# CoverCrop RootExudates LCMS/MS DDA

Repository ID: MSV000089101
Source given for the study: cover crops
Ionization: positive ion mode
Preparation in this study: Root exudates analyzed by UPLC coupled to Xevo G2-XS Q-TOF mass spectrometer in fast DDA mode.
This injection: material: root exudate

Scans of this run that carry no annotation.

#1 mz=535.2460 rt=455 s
- intense (over 25%): 211.157 227.120 282.108 370.181 382.651 414.262 431.102 490.221 518.300 535.243

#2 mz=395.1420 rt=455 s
- intense (over 25%): 121.101 147.113 153.131 207.095 234.195 240.200 291.841 333.254 355.192 377.266

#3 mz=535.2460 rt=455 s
- intense (over 25%): 89.061 163.110 256.141 294.172 307.154 387.230 435.127 491.232 526.285 535.251

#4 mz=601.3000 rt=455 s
- intense (over 25%): 133.084 229.115 339.129 363.214 417.192 453.124 460.112 479.954 562.285 565.132

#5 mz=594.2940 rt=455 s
- intense (over 25%): 80.053 159.117 217.169 295.127 365.160 421.892 565.290 576.240 576.278 577.305

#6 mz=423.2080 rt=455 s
- intense (over 25%): 79.055 202.130 207.117 209.168 240.229 261.103 295.247 306.113 363.300 423.214

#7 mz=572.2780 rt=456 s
- intense (over 25%): 107.090 119.084 156.090 265.179 278.132 301.147 432.342 449.349 467.341 467.357

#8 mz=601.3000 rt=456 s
- intense (over 25%): 137.134 259.123 304.128 324.204 349.655 371.205 447.298 465.558 555.254 597.263

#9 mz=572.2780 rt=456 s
- intense (over 25%): 220.133 368.305 467.350 545.276
- moderate (5 to 25%): 99.048 208.105 241.136 323.113 323.128 474.222

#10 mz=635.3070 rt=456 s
- intense (over 25%): 265.117 289.146 295.246 361.693 418.775 485.665 519.244 591.119 601.818 627.440

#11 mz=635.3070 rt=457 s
- intense (over 25%): 89.068 193.096 225.164 276.737 294.138 522.320 592.766 596.338 626.318 627.838

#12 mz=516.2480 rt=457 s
- intense (over 25%): 100.042 258.179 285.229 296.153 318.674 326.255 408.207 411.832 431.251 476.192

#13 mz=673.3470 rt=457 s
- intense (over 25%): 237.164 243.120 259.103 263.065 279.132 357.166 456.275 541.785 575.405 645.359

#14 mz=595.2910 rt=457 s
- intense (over 25%): 177.099 215.145 297.178 343.243 403.149 404.166 407.218 516.341 534.183 535.260

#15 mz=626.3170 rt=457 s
- intense (over 25%): 176.113 259.100 312.147 359.195 439.156 453.192 473.272 617.336 617.370 617.841

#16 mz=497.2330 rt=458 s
- intense (over 25%): 387.223 497.231
- moderate (5 to 25%): 90.977 182.130 190.065 359.154 421.169 423.170 451.246 471.268

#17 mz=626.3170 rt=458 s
- intense (over 25%): 193.062 223.095 335.128 346.169 350.177 439.160 456.297 522.275 572.771 597.315

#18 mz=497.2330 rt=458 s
- intense (over 25%): 238.257 259.201 260.137 265.067 272.153 321.131 350.155 406.718 436.087 438.218

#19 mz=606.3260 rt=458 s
- intense (over 25%): 227.129 383.209 401.219 402.218 415.220 415.235 431.233 553.309 571.310 606.331

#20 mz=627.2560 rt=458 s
- intense (over 25%): 256.153 439.160 439.178 440.171 453.182 454.211 483.170 508.966 598.295 608.908

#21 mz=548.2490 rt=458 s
- intense (over 25%): 193.061 293.144 293.159 294.158 422.687 508.798
- moderate (5 to 25%): 221.089 239.107 315.159 335.123

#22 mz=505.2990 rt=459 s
- intense (over 25%): 150.030 210.922 217.103 263.093 292.146 309.150 317.170 362.901 406.248 407.249

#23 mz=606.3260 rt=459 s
- intense (over 25%): 227.128 383.207 397.224 401.207 401.224 415.233 535.294 553.308
- moderate (5 to 25%): 213.110 571.309

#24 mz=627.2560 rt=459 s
- intense (over 25%): 439.167 627.264
- moderate (5 to 25%): 275.149 277.074 387.187 430.203 453.172 461.249 479.150 481.198

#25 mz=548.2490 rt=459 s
- intense (over 25%): 293.151 548.241
- moderate (5 to 25%): 175.049 179.037 203.071 207.081 208.116 221.092 301.189 309.145

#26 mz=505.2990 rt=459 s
- intense (over 25%): 159.121 198.162 260.974 265.105 340.121 387.283 406.254 443.219 470.344 488.436

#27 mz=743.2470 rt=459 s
- intense (over 25%): 743.254
- moderate (5 to 25%): 265.115
- faint (up to 5%): 133.082 411.135 509.730 577.185 591.312 636.857 697.262 703.183

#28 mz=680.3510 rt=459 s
- intense (over 25%): 455.191 456.196 680.346
- moderate (5 to 25%): 207.065 265.105 274.118 409.181 449.149 543.284 639.309

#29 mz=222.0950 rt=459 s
- intense (over 25%): 207.103
- moderate (5 to 25%): 93.066 96.088 98.058 105.076 135.118 165.072 180.086 192.082 207.115

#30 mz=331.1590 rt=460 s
- intense (over 25%): 133.102 135.115 135.128 166.120 231.123 249.115 250.161 250.184 289.144 313.187

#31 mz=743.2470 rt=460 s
- intense (over 25%): 743.257
- faint (up to 5%): 133.091 157.056 164.121 229.054 230.192 626.247 627.921 664.368 707.171

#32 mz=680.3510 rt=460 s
- intense (over 25%): 680.357
- moderate (5 to 25%): 135.119 227.185 265.116 274.127 413.134 455.193 516.653 531.237 633.480

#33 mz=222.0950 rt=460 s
- intense (over 25%): 207.106
- moderate (5 to 25%): 91.053 105.072 107.084 119.033 121.036 133.096 166.129 195.111 208.117

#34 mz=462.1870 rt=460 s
- intense (over 25%): 279.173 356.143 356.156 357.149 384.163 402.195 404.247 416.181 421.172 430.198

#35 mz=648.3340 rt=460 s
- intense (over 25%): 133.084 262.190 415.221 436.140 532.212 567.091 599.361 619.825 632.264 639.859

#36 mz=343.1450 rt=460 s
- intense (over 25%): 163.111 191.108
- moderate (5 to 25%): 135.085 135.119 145.103 164.116 191.118 216.137 223.129 260.105

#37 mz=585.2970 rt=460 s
- intense (over 25%): 143.116 169.129 207.068 544.148 544.173 545.144 545.164 550.322 557.289 568.354

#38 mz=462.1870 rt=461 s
- intense (over 25%): 237.120 253.067 263.129 272.168 312.162 332.171 356.150 380.170 391.206 430.191

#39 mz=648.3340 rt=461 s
- intense (over 25%): 240.290 355.088 385.131 425.193 466.413 469.299 523.300 619.841 627.323 632.381

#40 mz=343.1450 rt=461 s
- intense (over 25%): 163.112 191.103
- moderate (5 to 25%): 135.111 135.123 164.124 173.100 191.119 223.134 226.173 329.077

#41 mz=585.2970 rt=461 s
- intense (over 25%): 585.299
- moderate (5 to 25%): 179.154 207.070 263.132 373.198 426.385 443.112 544.131 544.159 545.137

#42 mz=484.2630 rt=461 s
- intense (over 25%): 123.087 149.019 149.029 165.085 212.128 219.077 231.084 241.136 251.081 456.236

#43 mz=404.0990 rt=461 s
- intense (over 25%): 267.164 329.073 329.089 344.101 345.115 372.095
- moderate (5 to 25%): 262.226 295.156 330.084 372.112

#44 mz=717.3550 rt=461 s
- intense (over 25%): 100.113 133.086 285.076 341.142 347.101 399.209 561.302 619.316 657.435 676.086

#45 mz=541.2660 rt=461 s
- intense (over 25%): 111.047 173.106 175.086 199.158 262.151 265.125 317.191 341.246 366.214 416.706

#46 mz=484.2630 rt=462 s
- intense (over 25%): 118.066 166.091 189.092 193.102 231.089 261.083 289.069 298.152 320.187 428.732

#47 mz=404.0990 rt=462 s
- intense (over 25%): 329.083 344.099 344.110 345.109 372.098 373.107
- moderate (5 to 25%): 267.167 295.149 330.085 373.091

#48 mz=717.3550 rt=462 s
- intense (over 25%): 717.349
- moderate (5 to 25%): 151.103 229.158 257.135 397.184 411.168 481.263 521.854 621.291 677.414

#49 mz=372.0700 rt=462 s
- intense (over 25%): 210.055 301.087 329.073 329.085 331.142 344.098
- moderate (5 to 25%): 134.058 174.060 330.074 345.123

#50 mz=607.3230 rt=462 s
- intense (over 25%): 329.139 607.332
- moderate (5 to 25%): 330.143 363.106 382.137 406.309 561.324 599.820
- faint (up to 5%): 423.176 567.122

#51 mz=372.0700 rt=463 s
- intense (over 25%): 329.079 344.108
- moderate (5 to 25%): 177.062 210.048 316.086 330.085 331.145 331.194 344.096 356.211

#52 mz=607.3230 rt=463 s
- intense (over 25%): 329.133 607.315
- moderate (5 to 25%): 133.087 301.082 330.150 344.169 368.193 480.214 548.274 569.779

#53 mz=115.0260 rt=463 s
- intense (over 25%): 89.037 89.045
- moderate (5 to 25%): 65.038 65.042 74.021 75.001 75.011 86.020 87.025 113.038

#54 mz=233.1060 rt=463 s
- intense (over 25%): 70.984 105.034 156.096 162.049 163.059 171.115 176.070 177.073 189.071 189.081

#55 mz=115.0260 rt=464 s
- intense (over 25%): 89.040
- moderate (5 to 25%): 65.039 73.014 75.012 75.019
- faint (up to 5%): 63.019 74.014 77.045 90.046 92.013

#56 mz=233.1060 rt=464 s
- intense (over 25%): 105.034 105.041 143.082 162.058 163.064 171.114 171.122 177.073 189.074
- moderate (5 to 25%): 162.046

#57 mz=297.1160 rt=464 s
- intense (over 25%): 83.048 95.082 133.067 149.059 156.047 186.037 233.142 238.050 256.163 295.120

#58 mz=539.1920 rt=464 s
- intense (over 25%): 261.074 261.087 301.116
- moderate (5 to 25%): 208.086 209.161 217.098 249.158 262.092 301.130 379.211

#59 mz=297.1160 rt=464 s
- intense (over 25%): 62.914 95.093 107.093 109.103 133.064 213.125 216.141 227.103 239.144 254.143

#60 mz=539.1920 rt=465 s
- intense (over 25%): 261.081 261.092 301.120
- moderate (5 to 25%): 326.129 353.241 449.250 451.192 458.091 499.584 539.190

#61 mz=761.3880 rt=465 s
- intense (over 25%): 761.394
- faint (up to 5%): 334.209 420.230 455.190 481.895 509.309 538.254 715.101 738.716 743.350

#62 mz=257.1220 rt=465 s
- intense (over 25%): 171.116 184.091 199.114
- moderate (5 to 25%): 127.066 129.065 129.072 129.079 143.085 200.130 209.140

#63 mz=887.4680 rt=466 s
- intense (over 25%): 887.461
- faint (up to 5%): 357.912 359.200 584.235 599.156 615.303 672.698 840.604 879.371 880.474

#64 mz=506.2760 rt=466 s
- intense (over 25%): 65.051 203.094 208.064 208.139 265.108 372.128 426.337 470.265 471.271 489.279

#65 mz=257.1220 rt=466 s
- intense (over 25%): 199.112
- moderate (5 to 25%): 129.075 135.119 143.090 157.063 158.120 171.119 184.089 229.096 242.118

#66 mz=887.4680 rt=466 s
- intense (over 25%): 887.457
- moderate (5 to 25%): 846.270
- faint (up to 5%): 404.962 460.237 493.222 629.172 637.748 639.202 809.441 846.981

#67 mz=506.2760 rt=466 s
- intense (over 25%): 163.115 207.144 217.042 256.170 292.169 312.254 315.133 409.199 410.216 465.261

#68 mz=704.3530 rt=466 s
- intense (over 25%): 274.112 455.191 455.215 456.195
- moderate (5 to 25%): 243.122 250.178 292.141 427.212 456.211 676.128

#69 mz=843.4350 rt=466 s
- intense (over 25%): 843.440
- faint (up to 5%): 521.246 544.277 557.189 559.266 647.092 660.878 747.395 835.928 836.388

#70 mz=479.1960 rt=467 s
- intense (over 25%): 165.051 193.131 203.154 279.182 283.080 308.139 333.170 405.237 411.220 479.199

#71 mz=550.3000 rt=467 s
- intense (over 25%): 187.106 454.240 457.254 550.292
- moderate (5 to 25%): 166.098 175.097 344.167 455.741 462.156 468.271

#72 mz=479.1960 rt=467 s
- intense (over 25%): 120.070 221.077 223.103 262.198 265.106 279.127 307.137 337.169 340.176 418.242

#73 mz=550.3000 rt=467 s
- intense (over 25%): 236.131 291.028 306.214 309.149 320.136 349.266 407.264 431.243 490.306 541.814

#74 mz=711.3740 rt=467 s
- intense (over 25%): 711.379
- moderate (5 to 25%): 265.078 307.158 363.192 439.108 452.265 487.243 529.276 599.278 695.384

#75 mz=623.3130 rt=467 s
- intense (over 25%): 99.082 262.162 265.057 323.159 351.225 544.361 549.276 582.223 583.232 598.324

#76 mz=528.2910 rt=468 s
- intense (over 25%): 133.087 149.021 189.062 207.069 241.110 263.135 305.129 484.303 487.277 528.286

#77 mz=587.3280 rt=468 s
- intense (over 25%): 149.025 205.145 207.066 265.118 296.141 367.139 440.168 447.818 461.263 520.397

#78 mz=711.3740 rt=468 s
- intense (over 25%): 711.373
- moderate (5 to 25%): 576.304 614.352 650.253 671.339
- faint (up to 5%): 466.197 485.224 490.187 508.759 695.403

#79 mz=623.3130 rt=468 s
- intense (over 25%): 541.293 541.309 623.313
- moderate (5 to 25%): 201.085 207.065 339.197 341.694 351.227 475.105 499.255

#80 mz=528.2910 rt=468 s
- intense (over 25%): 127.079 189.055 207.066 236.078 247.106 275.229 355.078 412.298 483.354 489.187

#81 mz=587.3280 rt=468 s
- intense (over 25%): 157.056 207.072 247.068 265.097 265.112 355.087 361.208 505.307 545.246 570.334

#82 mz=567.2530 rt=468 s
- intense (over 25%): 295.132
- moderate (5 to 25%): 296.138
- faint (up to 5%): 155.111 296.152 355.083 391.269 508.327 511.151 550.293 552.265

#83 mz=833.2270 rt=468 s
- intense (over 25%): 833.235
- faint (up to 5%): 453.119 454.113 584.253 655.360 659.181 708.843 730.316 734.449 754.506

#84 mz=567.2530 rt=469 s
- intense (over 25%): 295.132
- moderate (5 to 25%): 296.134
- faint (up to 5%): 231.159 247.132 289.137 355.084 356.236 420.233 444.198 527.374

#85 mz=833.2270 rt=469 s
- intense (over 25%): 833.229
- faint (up to 5%): 340.158 481.227 544.302 545.297 561.259 815.278 817.475 817.765 821.415

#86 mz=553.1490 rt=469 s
- intense (over 25%): 149.029 265.107 353.323 453.115
- moderate (5 to 25%): 240.146 247.057 305.103 407.289 454.117 512.311

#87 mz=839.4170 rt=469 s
- intense (over 25%): 567.273 839.410
- moderate (5 to 25%): 293.206 341.151 407.268 565.260 568.279 568.308 710.802 711.374

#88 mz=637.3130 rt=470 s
- intense (over 25%): 146.061 233.088 233.097 414.162 637.321
- moderate (5 to 25%): 118.069 294.147 523.145 596.267 619.239

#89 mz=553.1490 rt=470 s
- intense (over 25%): 265.111 453.110
- moderate (5 to 25%): 135.087 207.066 254.149 305.096 311.171 371.680 454.109 535.311

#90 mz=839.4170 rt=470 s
- intense (over 25%): 567.274 567.311
- moderate (5 to 25%): 99.046 103.043 214.263 258.273 568.268 568.294 712.355 757.661

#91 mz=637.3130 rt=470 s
- intense (over 25%): 146.059 233.092 329.260 414.169
- moderate (5 to 25%): 282.118 284.145 327.168 355.101 368.167 539.272

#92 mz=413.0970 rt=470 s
- intense (over 25%): 149.022 289.115 290.117 291.117 297.040
- moderate (5 to 25%): 189.056 207.068 289.129 298.056 355.091

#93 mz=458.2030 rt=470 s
- intense (over 25%): 181.129 272.188 289.115 315.111 377.167 417.226
- moderate (5 to 25%): 257.134 347.156 417.183 418.181

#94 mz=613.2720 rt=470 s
- intense (over 25%): 123.084 235.108 239.159 266.182 280.133 391.224 513.306 548.273 573.320 603.320

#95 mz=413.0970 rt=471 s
- intense (over 25%): 149.021 289.116 290.116 290.127 291.114 297.040
- moderate (5 to 25%): 207.064 291.093 297.060 298.048

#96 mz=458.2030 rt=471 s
- intense (over 25%): 72.087 83.091 105.070 289.111 328.210 347.169 357.110 359.101 417.136 440.308

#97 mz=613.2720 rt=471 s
- intense (over 25%): 195.112 205.135 389.200 476.258 596.336 613.263 613.281
- moderate (5 to 25%): 88.073 258.158 359.243

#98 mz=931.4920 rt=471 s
- intense (over 25%): 931.492
- faint (up to 5%): 313.129 321.099 566.205 635.401 682.298 693.276 771.321 790.426 922.904

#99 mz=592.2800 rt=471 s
- intense (over 25%): 193.066 239.098 279.136 280.140 557.339 592.288
- moderate (5 to 25%): 221.095 227.128 239.112 548.309

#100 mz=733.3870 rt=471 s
- intense (over 25%): 733.395
- moderate (5 to 25%): 511.146
- faint (up to 5%): 133.095 239.160 466.168 483.197 519.298 560.282 570.923 631.266

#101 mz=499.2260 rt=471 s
- intense (over 25%): 105.075 125.085 206.163 221.119 231.152 233.122 239.133 441.164 459.285 470.728

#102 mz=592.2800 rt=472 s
- intense (over 25%): 239.105 279.135
- moderate (5 to 25%): 173.096 221.088 227.126 240.107 280.137 286.158 295.147 369.229

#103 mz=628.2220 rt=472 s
- intense (over 25%): 180.101 207.055 207.065 215.092 241.181 265.121 355.073 413.122 414.131 477.712

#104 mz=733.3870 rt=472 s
- intense (over 25%): 733.394
- moderate (5 to 25%): 224.240 468.758 642.267
- faint (up to 5%): 166.106 363.115 516.210 526.373 618.264 712.694

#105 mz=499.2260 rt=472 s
- intense (over 25%): 499.231
- moderate (5 to 25%): 117.076 265.102 267.125 335.113 397.248 438.303 440.309 441.192 459.221

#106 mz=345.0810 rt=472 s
- intense (over 25%): 139.990 141.989 171.084 203.107 284.297
- moderate (5 to 25%): 113.989 117.070 203.120 284.311 328.330

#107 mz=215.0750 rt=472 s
- intense (over 25%): 115.055 129.074 153.069 154.079 155.085
- moderate (5 to 25%): 128.060 129.067 153.084 155.096 181.099

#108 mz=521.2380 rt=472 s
- intense (over 25%): 296.754 311.108 327.201 339.182 391.859 492.745 503.314 504.358 512.264 512.766

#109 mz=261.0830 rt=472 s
- intense (over 25%): 105.035 123.041 129.069 155.086 159.041 159.052 232.110 247.141
- moderate (5 to 25%): 91.053 131.047

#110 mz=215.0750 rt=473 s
- intense (over 25%): 115.059 153.069 154.078 155.086
- moderate (5 to 25%): 115.053 129.077 144.059 154.086 155.079 156.090

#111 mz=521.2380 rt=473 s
- intense (over 25%): 241.240 250.148 299.132 303.234 370.200 440.144 492.231 492.261 492.745 512.760

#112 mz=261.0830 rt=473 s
- intense (over 25%): 105.030 105.039 129.069 133.109 155.086 159.043 159.053 183.086 232.110 247.136

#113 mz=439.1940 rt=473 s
- intense (over 25%): 399.195 399.213
- moderate (5 to 25%): 227.102 267.085 327.140 367.168 379.200 382.261 398.216 399.125

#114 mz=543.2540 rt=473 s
- intense (over 25%): 191.107 273.224 372.178 424.161 443.244 507.278 523.072 534.128 534.270
- moderate (5 to 25%): 415.207

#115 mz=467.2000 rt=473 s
- intense (over 25%): 175.130 227.148 240.087 240.097 281.171 349.121 397.306 409.176 410.181 427.234

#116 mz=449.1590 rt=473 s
- intense (over 25%): 351.215 409.174
- moderate (5 to 25%): 197.043 254.172 269.207 269.220 308.950 352.219 362.194 409.194

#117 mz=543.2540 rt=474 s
- intense (over 25%): 514.253 543.261
- moderate (5 to 25%): 115.083 213.019 347.200 387.319 497.364 509.878 514.780 535.271

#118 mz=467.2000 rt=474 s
- intense (over 25%): 240.102 252.125 322.171 405.244 407.185 409.176 409.189 410.190 426.286 427.171
